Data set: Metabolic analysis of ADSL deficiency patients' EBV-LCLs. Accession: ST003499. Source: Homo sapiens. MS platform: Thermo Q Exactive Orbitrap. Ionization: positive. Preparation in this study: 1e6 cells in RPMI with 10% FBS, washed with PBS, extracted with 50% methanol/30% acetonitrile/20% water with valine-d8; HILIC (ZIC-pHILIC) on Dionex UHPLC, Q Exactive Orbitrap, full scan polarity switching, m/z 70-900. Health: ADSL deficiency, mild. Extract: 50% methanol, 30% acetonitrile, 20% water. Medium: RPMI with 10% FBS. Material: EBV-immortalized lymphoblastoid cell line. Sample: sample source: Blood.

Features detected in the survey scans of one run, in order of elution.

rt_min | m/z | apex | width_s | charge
21.20 | 344.035 | 5.1e5 | 247 | -
21.20 | 438.379 | 4.6e5 | 14 | 1
21.20 | 424.363 | 2.4e5 | 14 | -
21.20 | 496.421 | 2.2e5 | 13 | -
21.20 | 256.175 | 1.8e5 | 27 | -
21.20 | 212.128 | 1.7e5 | 48 | -
21.20 | 338.196 | 1.0e5 | 19 | -
21.20 | 241.144 | 1.0e5 | 82 | -
21.20 | 220.133 | 8.6e4 | 29 | -
21.20 | 128.107 | 8.3e4 | 60 | -
21.20 | 111.081 | 8.0e4 | 73 | -
21.20 | 336.180 | 8.0e4 | 25 | -
21.20 | 161.096 | 7.8e4 | 36 | -
21.20 | 314.196 | 7.6e4 | 20 | -
21.20 | 196.133 | 7.3e4 | 68 | -
21.20 | 212.149 | 7.2e4 | 14 | -
21.22 | 98.984 | 4.8e5 | 11 | -
21.22 | 380.337 | 2.2e5 | 15 | -
21.22 | 251.175 | 2.0e5 | 29 | -
21.22 | 316.188 | 1.8e5 | 23 | -
21.22 | 267.159 | 1.5e5 | 53 | -
21.22 | 235.169 | 1.3e5 | 43 | -
21.22 | 300.181 | 1.0e5 | 70 | -
21.22 | 352.212 | 9.9e4 | 17 | -
21.22 | 282.170 | 9.8e4 | 50 | -
21.22 | 326.196 | 9.3e4 | 22 | -
21.22 | 207.138 | 8.9e4 | 50 | -
21.22 | 330.217 | 8.8e4 | 11 | -
21.22 | 256.154 | 8.0e4 | 107 | -
21.22 | 267.171 | 7.8e4 | 23 | -
21.22 | 209.117 | 7.4e4 | 41 | -
21.22 | 139.075 | 7.3e4 | 224 | -
21.24 | 394.353 | 4.7e5 | 15 | 1
21.24 | 452.395 | 2.8e5 | 13 | 1
21.24 | 284.186 | 9.9e4 | 65 | -
21.24 | 109.065 | 8.9e4 | 84 | -
21.24 | 262.144 | 8.2e4 | 78 | -
21.24 | 183.113 | 8.0e4 | 90 | -
21.24 | 333.206 | 7.4e4 | 15 | -
21.26 | 346.032 | 4.7e5 | 270 | -
21.26 | 288.253 | 2.8e5 | 13 | -
21.26 | 197.117 | 2.7e5 | 53 | -
21.26 | 225.148 | 1.9e5 | 32 | -
21.26 | 336.311 | 1.6e5 | 14 | -
21.26 | 85.051 | 1.4e5 | 65 | -
21.26 | 237.148 | 1.3e5 | 41 | -
21.26 | 318.264 | 1.3e5 | 73 | -
21.26 | 265.143 | 1.2e5 | 61 | -
21.26 | 140.071 | 1.1e5 | 29 | -
21.26 | 313.191 | 1.1e5 | 22 | -
21.26 | 238.180 | 1.1e5 | 34 | -
21.26 | 233.154 | 1.1e5 | 37 | -
21.26 | 240.159 | 1.0e5 | 75 | -
21.26 | 226.144 | 9.6e4 | 87 | -
21.26 | 239.164 | 9.5e4 | 51 | -
21.26 | 238.144 | 9.1e4 | 71 | -
21.26 | 296.186 | 9.1e4 | 33 | -
21.26 | 212.064 | 9.0e4 | 23 | -
21.26 | 178.107 | 8.9e4 | 102 | -
21.26 | 214.107 | 8.8e4 | 48 | -
21.26 | 129.127 | 8.6e4 | 153 | -
21.26 | 209.165 | 8.6e4 | 19 | -
21.26 | 193.122 | 8.4e4 | 29 | -
21.26 | 271.166 | 8.1e4 | 23 | -
21.26 | 239.128 | 8.1e4 | 141 | -
21.26 | 305.174 | 7.7e4 | 14 | -
21.26 | 154.044 | 7.7e4 | 27 | -
21.26 | 270.206 | 7.5e4 | 10 | -
21.29 | 179.107 | 1.3e5 | 70 | -
21.29 | 230.248 | 1.1e5 | 14 | -
21.29 | 252.159 | 8.7e4 | 207 | -
21.29 | 247.227 | 8.1e4 | 22 | -
21.29 | 302.196 | 7.3e4 | 38 | -
21.31 | 350.326 | 3.4e5 | 15 | 1
21.31 | 408.368 | 2.9e5 | 15 | 1
21.31 | 251.164 | 1.8e5 | 41 | -
21.31 | 335.221 | 9.0e4 | 25 | -
21.31 | 226.180 | 7.7e4 | 148 | -
21.31 | 270.170 | 7.6e4 | 28 | -
21.33 | 364.342 | 2.3e5 | 17 | -
21.33 | 310.201 | 8.4e4 | 33 | -
21.33 | 293.175 | 8.0e4 | 40 | -
21.33 | 164.107 | 7.7e4 | 29 | -
21.35 | 99.067 | 1.1e5 | 65 | -
21.35 | 316.285 | 1.0e5 | 10 | -
21.35 | 140.070 | 1.0e5 | 6 | -
21.35 | 237.185 | 9.5e4 | 37 | -
21.35 | 250.119 | 7.9e4 | 15 | -
21.35 | 155.070 | 7.6e4 | 89 | -
21.35 | 195.138 | 7.6e4 | 97 | -
21.35 | 110.071 | 7.5e4 | 14 | -
21.37 | 237.196 | 1.7e5 | 29 | -
21.37 | 181.122 | 1.6e5 | 59 | -
21.37 | 190.050 | 1.4e5 | 153 | -
21.37 | 208.170 | 1.4e5 | 29 | -
21.37 | 139.050 | 1.3e5 | 20 | -
21.37 | 224.164 | 1.0e5 | 39 | -
21.37 | 290.186 | 8.9e4 | 18 | -
21.37 | 182.081 | 7.7e4 | 190 | -
21.39 | 279.159 | 8.7e5 | 31 | -
21.39 | 149.023 | 6.2e5 | 56 | -
21.39 | 200.201 | 1.6e5 | 24 | -
21.39 | 306.300 | 1.1e5 | 20 | -
21.39 | 192.138 | 9.5e4 | 61 | -
21.39 | 138.091 | 9.1e4 | 88 | -
21.39 | 171.102 | 8.1e4 | 38 | -
21.39 | 272.186 | 8.1e4 | 274 | -
21.39 | 261.242 | 7.9e4 | 76 | -
21.41 | 205.086 | 1.3e5 | 28 | -
21.41 | 301.141 | 1.0e5 | 29 | -
21.41 | 186.912 | 9.0e4 | 118 | -
21.41 | 352.212 | 7.9e4 | 10 | -
21.44 | 163.123 | 7.3e4 | 10 | -
21.48 | 98.984 | 4.4e5 | 8 | -
21.48 | 247.129 | 9.9e4 | 148 | -
21.48 | 286.165 | 7.7e4 | 42 | -
21.48 | 165.102 | 7.3e4 | 17 | -
21.50 | 247.180 | 1.1e5 | 20 | -
21.50 | 375.138 | 7.3e4 | 19 | -
21.52 | 190.127 | 9.9e4 | 89 | -
21.52 | 96.957 | 7.3e4 | 42 | -
21.54 | 153.066 | 7.5e4 | 167 | -
21.54 | 392.288 | 7.4e4 | 33 | -
21.56 | 220.170 | 2.0e5 | 17 | -
21.56 | 124.076 | 7.8e4 | 225 | -
21.60 | 98.984 | 4.4e5 | 8 | -
21.60 | 212.082 | 7.6e4 | 62 | -
21.69 | 139.123 | 9.3e4 | 47 | -
21.73 | 250.988 | 2.2e5 | 36 | -
21.73 | 139.050 | 1.5e5 | 9 | -
21.73 | 227.139 | 8.2e4 | 48 | -
21.75 | 181.170 | 1.9e5 | 29 | -
21.75 | 167.154 | 7.7e4 | 24 | -
21.82 | 189.997 | 7.9e4 | 188 | -
21.84 | 288.290 | 1.5e5 | 24 | -
21.86 | 195.113 | 7.2e4 | 31 | -
21.88 | 139.050 | 1.4e5 | 29 | -
21.88 | 680.480 | 8.7e4 | 75 | -
21.94 | 98.984 | 3.9e5 | 9 | -
22.03 | 98.984 | 3.7e5 | 5 | -
22.11 | 151.033 | 8.5e5 | 34 | 1
22.18 | 329.013 | 1.2e5 | 10 | -
22.22 | 98.984 | 4.0e5 | 13 | -
22.37 | 214.107 | 8.0e4 | 169 | -
22.43 | 98.984 | 3.5e5 | 11 | -
22.50 | 98.984 | 3.7e5 | 8 | -
22.64 | 98.984 | 3.1e5 | 5 | -
22.90 | 139.050 | 1.3e5 | 66 | -
22.90 | 414.850 | 8.1e4 | 168 | -
22.96 | 210.113 | 7.4e4 | 59 | -
23.05 | 315.301 | 9.2e4 | 42 | -
23.20 | 128.143 | 8.1e4 | 51 | -
23.24 | 214.253 | 1.1e5 | 51 | -
23.26 | 98.984 | 3.5e5 | 14 | -
23.39 | 98.984 | 3.9e5 | 5 | -
23.66 | 229.272 | 2.7e5 | 34 | -
23.66 | 332.331 | 1.2e5 | 41 | -
23.81 | 139.050 | 1.5e5 | 31 | -
23.96 | 138.091 | 7.8e4 | 136 | -
24.00 | 98.984 | 3.2e5 | 11 | -
24.00 | 201.160 | 7.4e4 | 53 | -
24.00 | 211.133 | 7.3e4 | 61 | -
24.02 | 483.408 | 7.6e4 | 25 | -
24.13 | 212.085 | 1.1e5 | 67 | -
24.17 | 98.984 | 3.0e5 | 5 | -
24.36 | 98.984 | 3.4e5 | 10 | -
24.40 | 139.050 | 1.3e5 | 41 | -
24.49 | 212.087 | 1.2e5 | 18 | -
24.51 | 98.984 | 3.3e5 | 9 | -
24.51 | 212.086 | 1.1e5 | 65 | -
24.51 | 175.108 | 7.3e4 | 41 | -
24.59 | 570.457 | 7.3e4 | 18 | -
24.76 | 98.984 | 3.5e5 | 19 | -
